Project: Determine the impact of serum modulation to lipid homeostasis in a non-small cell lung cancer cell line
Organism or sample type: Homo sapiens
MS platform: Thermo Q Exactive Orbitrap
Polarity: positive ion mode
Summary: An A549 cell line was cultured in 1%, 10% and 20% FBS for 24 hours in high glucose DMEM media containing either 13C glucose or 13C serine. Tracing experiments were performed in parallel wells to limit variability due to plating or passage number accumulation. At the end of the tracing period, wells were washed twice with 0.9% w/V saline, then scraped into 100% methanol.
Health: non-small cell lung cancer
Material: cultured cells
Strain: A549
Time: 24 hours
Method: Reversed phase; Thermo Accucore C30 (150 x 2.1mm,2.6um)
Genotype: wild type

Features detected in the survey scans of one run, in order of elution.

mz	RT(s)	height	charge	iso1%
586.546	1175	1.2e5	-	-
786.638	1175	1.2e5	-	-
851.686	1175	1.1e5	1	76
765.640	1176	1.3e5	-	-
772.275	1176	4.6e5	1	68
855.698	1176	1.1e5	-	-
788.669	1177	2.9e5	-	-
719.545	1177	1.2e5	-	-
383.400	1177	1.2e5	-	-
892.245	1177	1.3e5	1	81
780.592	1178	6.7e5	1	48
783.603	1178	4.4e5	1	39
774.602	1178	1.5e5	-	-
873.688	1178	1.5e5	-	-
869.675	1179	2.4e5	1	70
769.625	1179	1.7e5	-	-
757.587	1180	5.8e5	1	35
348.201	1180	4.2e5	-	-
768.624	1180	1.1e5	-	-
587.550	1181	5.6e5	1	37
762.658	1181	2.0e5	-	-
310.311	1181	1.4e5	-	-
830.685	1181	3.3e5	-	-
505.423	1181	1.2e5	-	-
282.279	1181	1.2e5	-	-
872.684	1181	1.2e5	-	-
734.739	1181	1.1e5	-	-
610.626	1182	6.7e5	1	41
647.573	1182	2.8e5	1	39
652.528	1182	1.4e5	-	-
655.600	1182	1.2e5	-	-
657.606	1183	1.3e5	-	-
659.613	1183	1.1e5	-	-
712.609	1184	1.3e5	1	43
804.592	1184	1.3e5	-	-
618.546	1186	2.0e5	1	47
361.274	1186	1.5e5	-	-
809.655	1186	1.1e5	-	-
364.284	1186	1.1e5	-	-
623.501	1186	1.1e5	1	56
